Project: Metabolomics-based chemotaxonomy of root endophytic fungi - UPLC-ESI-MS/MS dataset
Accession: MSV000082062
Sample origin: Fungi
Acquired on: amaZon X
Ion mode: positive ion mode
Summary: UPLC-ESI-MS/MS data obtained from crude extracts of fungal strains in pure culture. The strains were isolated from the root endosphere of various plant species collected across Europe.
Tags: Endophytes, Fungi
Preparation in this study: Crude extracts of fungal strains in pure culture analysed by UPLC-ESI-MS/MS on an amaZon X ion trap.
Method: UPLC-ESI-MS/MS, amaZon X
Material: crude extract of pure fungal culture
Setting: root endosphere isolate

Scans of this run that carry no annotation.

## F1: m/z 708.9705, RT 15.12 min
551.249 (4) / 552.301 (4) / 607.363 (38) / 608.338 (24) / 663.415 (100) / 664.371 (42)

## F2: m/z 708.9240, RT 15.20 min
551.268 (6) / 552.320 (4) / 607.357 (39) / 608.368 (23) / 663.388 (100) / 664.344 (36)

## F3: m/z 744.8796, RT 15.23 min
607.316 (10) / 607.491 (3) / 608.308 (5) / 663.392 (100) / 664.413 (60) / 665.387 (10) / 666.379 (3) / 675.392 (3)

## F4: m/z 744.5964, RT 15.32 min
461.179 (2) / 552.138 (2) / 575.157 (2) / 607.218 (16) / 608.172 (5) / 608.339 (6) / 663.378 (100) / 663.927 (6) / 664.427 (45) / 665.272 (16) / 675.483 (9) / 724.527 (3)

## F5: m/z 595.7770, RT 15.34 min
238.960 (73) / 349.053 (50) / 367.123 (48) / 433.030 (32) / 469.096 (37) / 504.116 (36) / 528.334 (32) / 547.241 (28) / 547.464 (36) / 576.837 (50) / 577.076 (28) / 577.398 (100) / 578.552 (36) / 578.961 (46) / 579.250 (43) / 579.559 (27) / 580.397 (96) / 593.425 (46)

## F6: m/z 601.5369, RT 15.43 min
193.053 (6) / 255.924 (4) / 309.109 (7) / 339.084 (3) / 345.147 (3) / 349.014 (100) / 350.082 (36) / 415.039 (21) / 425.085 (3) / 459.117 (10) / 460.146 (16) / 545.353 (10) / 546.457 (5) / 581.395 (7) / 582.383 (3) / 584.370 (3) / 599.352 (51) / 599.517 (6)

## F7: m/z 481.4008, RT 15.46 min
283.010 (3) / 325.071 (25) / 326.028 (5) / 355.050 (100) / 356.079 (22) / 357.100 (3) / 435.059 (2) / 465.209 (3)

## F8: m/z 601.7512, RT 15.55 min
221.053 (3) / 328.240 (7) / 349.023 (100) / 349.995 (18) / 415.097 (6) / 416.053 (5) / 459.181 (19) / 460.190 (6) / 461.196 (4) / 472.398 (4) / 495.241 (6) / 532.337 (3) / 541.430 (3) / 543.357 (3) / 545.329 (7) / 569.397 (3) / 582.340 (7) / 599.374 (12)

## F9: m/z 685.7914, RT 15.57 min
264.866 (66) / 410.963 (73) / 445.022 (74) / 457.111 (90) / 476.865 (56) / 486.335 (62) / 519.147 (100) / 537.272 (87) / 597.250 (92) / 598.149 (70) / 615.673 (91) / 621.375 (81) / 628.584 (90) / 637.450 (62) / 640.253 (99) / 665.397 (61) / 667.440 (98) / 668.403 (93)

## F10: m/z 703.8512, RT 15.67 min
282.953 (9) / 284.936 (17) / 388.999 (84) / 389.977 (14) / 411.022 (11) / 418.979 (100) / 420.108 (8) / 569.327 (83) / 570.214 (34) / 570.360 (13) / 571.339 (9) / 645.483 (15) / 673.375 (18) / 683.493 (14) / 685.345 (49) / 685.518 (12) / 686.393 (25) / 701.392 (12)

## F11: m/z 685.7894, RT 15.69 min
268.960 (41) / 269.990 (35) / 290.084 (48) / 327.084 (57) / 353.115 (45) / 371.053 (35) / 427.022 (52) / 437.185 (35) / 456.178 (66) / 511.209 (34) / 558.303 (34) / 617.450 (72) / 640.241 (100) / 655.930 (41) / 667.307 (47) / 668.304 (38) / 669.357 (61) / 683.341 (39)

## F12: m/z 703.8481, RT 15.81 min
258.053 (39) / 283.084 (45) / 369.241 (35) / 389.034 (72) / 418.937 (44) / 445.115 (39) / 464.963 (36) / 470.991 (60) / 529.366 (67) / 531.428 (47) / 543.179 (44) / 569.440 (72) / 613.386 (74) / 668.428 (49) / 683.335 (68) / 685.350 (67) / 686.460 (31) / 701.503 (100)

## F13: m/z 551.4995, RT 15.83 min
194.147 (36) / 200.240 (23) / 247.084 (26) / 248.882 (28) / 261.053 (33) / 274.239 (58) / 288.085 (30) / 298.163 (57) / 299.241 (40) / 313.244 (22) / 319.990 (31) / 419.147 (28) / 423.741 (24) / 445.022 (29) / 463.314 (100) / 477.303 (30) / 481.077 (24) / 506.282 (24)

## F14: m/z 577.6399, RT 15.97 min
166.053 (23) / 255.053 (31) / 268.053 (18) / 294.053 (28) / 335.053 (20) / 393.116 (21) / 405.087 (27) / 413.044 (20) / 419.367 (18) / 420.147 (27) / 479.398 (24) / 494.084 (18) / 502.053 (18) / 515.323 (23) / 559.289 (26) / 560.183 (57) / 575.294 (100) / 575.413 (26)

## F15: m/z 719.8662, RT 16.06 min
281.059 (36) / 283.004 (28) / 475.169 (25) / 502.037 (46) / 535.273 (27) / 635.388 (51) / 649.085 (20) / 660.616 (29) / 671.197 (22) / 672.220 (100) / 672.394 (39) / 672.970 (28) / 673.345 (73) / 675.335 (34) / 699.585 (32) / 702.647 (25) / 703.351 (29) / 717.240 (24)

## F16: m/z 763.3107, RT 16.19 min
272.897 (6) / 480.337 (10) / 481.217 (3) / 482.179 (14) / 482.404 (4) / 500.272 (4) / 521.084 (4) / 563.226 (5) / 621.392 (5) / 622.414 (6) / 681.437 (17) / 682.372 (100) / 683.397 (12) / 690.774 (8) / 704.366 (4) / 719.469 (3) / 720.324 (4) / 744.607 (4)

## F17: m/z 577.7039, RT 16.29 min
260.053 (20) / 277.183 (34) / 280.000 (18) / 283.210 (16) / 284.135 (23) / 297.183 (26) / 298.212 (25) / 334.147 (20) / 334.959 (29) / 341.084 (20) / 397.272 (16) / 420.147 (16) / 539.263 (26) / 557.495 (52) / 558.140 (28) / 559.205 (26) / 560.293 (29) / 575.291 (100)

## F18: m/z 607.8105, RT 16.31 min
191.022 (17) / 255.110 (100) / 269.265 (25) / 283.171 (33) / 378.971 (14) / 385.115 (26) / 402.241 (13) / 449.104 (15) / 495.259 (32) / 496.108 (34) / 501.147 (16) / 524.084 (13) / 525.241 (19) / 551.179 (14) / 588.090 (73) / 590.548 (14) / 605.271 (65) / 605.577 (13)

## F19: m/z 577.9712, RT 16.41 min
209.991 (39) / 333.084 (12) / 404.985 (16) / 408.990 (26) / 434.210 (32) / 447.169 (42) / 490.178 (13) / 508.397 (26) / 513.834 (28) / 516.303 (19) / 548.357 (22) / 557.867 (20) / 559.121 (100) / 559.271 (41) / 559.845 (18) / 560.210 (25) / 575.522 (61) / 576.108 (24)

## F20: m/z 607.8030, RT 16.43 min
199.053 (34) / 200.084 (15) / 213.085 (17) / 227.082 (64) / 255.077 (35) / 256.063 (21) / 270.186 (30) / 327.397 (19) / 363.022 (30) / 365.085 (19) / 377.022 (17) / 439.183 (33) / 485.306 (19) / 494.992 (24) / 528.272 (18) / 549.209 (20) / 561.274 (23) / 605.411 (100)

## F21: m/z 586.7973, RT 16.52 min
474.197 (76) / 475.181 (24) / 530.234 (100) / 530.729 (2) / 531.210 (24)

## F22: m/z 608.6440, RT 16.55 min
226.785 (47) / 227.024 (100) / 299.241 (31) / 311.177 (35) / 320.959 (65) / 337.084 (47) / 359.053 (45) / 367.084 (69) / 373.084 (52) / 375.459 (29) / 394.085 (34) / 495.147 (39) / 524.897 (41) / 551.196 (65) / 551.713 (48) / 552.213 (46) / 590.151 (48) / 606.420 (62)

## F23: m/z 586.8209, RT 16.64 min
215.928 (3) / 322.991 (4) / 371.020 (11) / 415.991 (4) / 416.500 (3) / 446.209 (2) / 474.165 (66) / 475.191 (30) / 476.262 (6) / 491.209 (3) / 530.250 (100) / 531.249 (15) / 531.631 (3) / 567.452 (5) / 569.054 (4) / 569.329 (3) / 570.523 (3) / 571.428 (3)

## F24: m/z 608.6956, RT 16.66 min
306.991 (84) / 326.959 (100) / 353.061 (45) / 354.929 (74) / 386.209 (45) / 461.116 (72) / 465.232 (53) / 477.272 (41) / 490.960 (45) / 496.174 (35) / 525.022 (48) / 539.240 (55) / 552.277 (55) / 561.397 (61) / 564.365 (50) / 576.335 (60) / 591.178 (38) / 606.426 (73)

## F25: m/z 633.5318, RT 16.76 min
252.741 (33) / 252.999 (20) / 254.053 (37) / 255.099 (45) / 282.197 (42) / 298.147 (43) / 319.057 (38) / 375.010 (22) / 521.085 (27) / 561.178 (35) / 565.078 (45) / 573.211 (21) / 586.459 (100) / 587.303 (83) / 612.929 (22) / 615.522 (19) / 617.387 (46) / 620.585 (22)

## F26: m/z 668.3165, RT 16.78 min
243.897 (14) / 255.084 (13) / 281.053 (15) / 301.742 (13) / 311.035 (21) / 330.803 (12) / 391.147 (22) / 486.210 (13) / 530.148 (18) / 563.280 (28) / 586.297 (32) / 586.653 (16) / 587.389 (100) / 621.336 (50) / 625.325 (15) / 633.241 (11) / 650.552 (13) / 666.711 (20)

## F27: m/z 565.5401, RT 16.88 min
220.959 (75) / 283.053 (30) / 292.114 (15) / 335.178 (17) / 337.085 (18) / 354.147 (39) / 363.209 (27) / 393.053 (23) / 469.209 (27) / 473.084 (40) / 477.366 (46) / 505.272 (27) / 506.154 (60) / 527.114 (21) / 545.241 (100) / 546.428 (16) / 547.364 (16) / 563.522 (32)

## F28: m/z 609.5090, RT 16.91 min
226.910 (94) / 268.769 (29) / 282.991 (34) / 289.053 (32) / 300.169 (74) / 322.240 (27) / 354.126 (100) / 354.793 (57) / 381.225 (70) / 455.209 (50) / 466.240 (49) / 469.053 (43) / 551.188 (30) / 563.272 (22) / 573.397 (37) / 591.339 (39) / 592.620 (26) / 607.538 (50)

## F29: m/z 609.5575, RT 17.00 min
226.852 (100) / 228.935 (69) / 236.865 (55) / 258.085 (51) / 306.178 (41) / 353.187 (71) / 354.275 (77) / 366.960 (39) / 396.178 (63) / 534.274 (75) / 544.964 (44) / 564.428 (42) / 573.366 (48) / 590.837 (56) / 591.090 (62) / 591.423 (43) / 591.867 (42) / 592.523 (72)

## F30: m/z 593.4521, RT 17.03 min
339.058 (26) / 407.959 (43) / 410.897 (27) / 464.209 (82) / 495.088 (49) / 546.022 (30) / 547.175 (47) / 549.522 (58) / 552.219 (43) / 552.959 (30) / 564.272 (62) / 568.459 (27) / 573.336 (24) / 574.307 (25) / 574.990 (27) / 575.182 (38) / 576.466 (100) / 591.334 (48)

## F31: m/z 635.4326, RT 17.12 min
256.241 (33) / 298.075 (27) / 322.075 (23) / 339.959 (29) / 377.158 (38) / 377.338 (32) / 415.053 (34) / 506.584 (32) / 551.558 (22) / 552.068 (24) / 589.959 (19) / 601.395 (34) / 615.116 (19) / 615.325 (80) / 616.896 (22) / 617.364 (62) / 618.147 (21) / 633.437 (100)

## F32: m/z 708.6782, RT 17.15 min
223.147 (5) / 269.195 (3) / 377.122 (4) / 393.129 (3) / 419.990 (4) / 551.180 (3) / 552.255 (8) / 559.178 (4) / 607.258 (32) / 608.288 (26) / 663.405 (100) / 663.797 (5) / 664.405 (40) / 665.408 (5) / 673.054 (4) / 681.334 (6) / 691.258 (3) / 694.303 (3)

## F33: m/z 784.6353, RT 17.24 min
435.991 (93) / 502.163 (59) / 522.184 (100) / 523.272 (49) / 552.772 (64) / 601.444 (57) / 602.459 (55) / 615.772 (49) / 634.522 (42) / 643.589 (43) / 661.491 (60) / 662.478 (53) / 680.147 (44) / 710.428 (43) / 724.990 (38) / 764.153 (65) / 766.837 (43) / 781.727 (55)

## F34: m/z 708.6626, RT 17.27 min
255.075 (4) / 283.203 (8) / 377.217 (4) / 378.066 (4) / 441.891 (5) / 524.993 (4) / 551.174 (5) / 552.232 (11) / 607.277 (30) / 608.338 (16) / 627.335 (6) / 662.366 (3) / 663.018 (5) / 663.378 (100) / 664.371 (33) / 664.698 (9) / 666.189 (5) / 691.438 (5)

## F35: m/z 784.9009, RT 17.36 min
392.116 (28) / 427.692 (38) / 475.897 (28) / 502.191 (100) / 503.022 (34) / 520.210 (61) / 522.216 (49) / 598.450 (68) / 599.463 (56) / 681.040 (47) / 722.447 (44) / 723.480 (45) / 724.401 (28) / 739.491 (29) / 778.495 (53) / 778.716 (38) / 779.442 (59) / 780.500 (29)

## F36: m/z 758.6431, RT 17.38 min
413.991 (4) / 489.084 (6) / 559.321 (6) / 573.368 (5) / 575.340 (4) / 576.324 (9) / 577.299 (10) / 577.509 (16) / 578.315 (5) / 595.897 (4) / 698.081 (4) / 711.460 (3) / 715.963 (4) / 737.025 (7) / 737.837 (9) / 738.581 (100) / 739.467 (52) / 740.527 (16)

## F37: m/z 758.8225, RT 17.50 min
494.246 (4) / 502.053 (7) / 537.116 (8) / 558.273 (4) / 576.637 (12) / 577.479 (7) / 578.487 (13) / 592.086 (5) / 618.432 (5) / 619.380 (4) / 621.366 (4) / 701.105 (4) / 712.211 (4) / 737.711 (5) / 738.580 (100) / 739.499 (15) / 740.483 (7) / 740.793 (4)

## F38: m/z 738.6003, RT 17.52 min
259.067 (16) / 276.116 (20) / 277.168 (23) / 321.148 (8) / 396.186 (14) / 551.147 (8) / 556.420 (19) / 558.574 (100) / 559.495 (11) / 560.457 (33) / 574.453 (7) / 576.445 (39) / 576.887 (16) / 654.304 (13) / 676.398 (17) / 692.555 (8) / 711.637 (8) / 719.272 (13)

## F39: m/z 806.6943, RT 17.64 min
507.272 (8) / 533.279 (5) / 601.276 (6) / 604.865 (4) / 611.367 (12) / 617.209 (6) / 621.391 (7) / 623.479 (100) / 624.446 (23) / 677.209 (4) / 678.491 (3) / 679.268 (3) / 718.694 (3) / 743.432 (7) / 747.496 (70) / 748.556 (40) / 760.274 (10) / 788.460 (5)

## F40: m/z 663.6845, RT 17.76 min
218.022 (3) / 292.052 (3) / 336.016 (6) / 357.992 (9) / 448.897 (4) / 477.115 (4) / 495.012 (18) / 495.252 (3) / 496.064 (16) / 534.904 (5) / 551.219 (100) / 552.247 (12) / 577.537 (5) / 607.312 (70) / 607.759 (4) / 608.396 (31) / 639.990 (4) / 648.353 (7)

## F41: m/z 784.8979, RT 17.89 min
313.240 (42) / 416.241 (33) / 504.274 (100) / 522.333 (23) / 523.089 (21) / 554.116 (33) / 647.115 (41) / 683.897 (38) / 716.366 (42) / 723.431 (22) / 752.897 (29) / 761.559 (32) / 764.459 (33) / 765.086 (53) / 765.433 (31) / 767.313 (35) / 779.336 (29) / 781.490 (38)

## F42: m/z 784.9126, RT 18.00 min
329.178 (61) / 504.236 (8) / 529.240 (53) / 542.023 (100) / 576.614 (14) / 576.961 (46) / 593.771 (28) / 593.971 (6) / 633.179 (19) / 684.117 (27) / 685.272 (21) / 707.959 (33) / 722.335 (55) / 738.583 (36) / 752.991 (82) / 754.062 (36) / 764.834 (41) / 765.521 (15)

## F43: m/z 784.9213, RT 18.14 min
455.052 (16) / 467.959 (16) / 474.580 (5) / 525.399 (19) / 554.611 (6) / 611.885 (2) / 628.991 (29) / 701.911 (100) / 718.522 (25) / 719.929 (30) / 737.272 (16) / 744.335 (3)
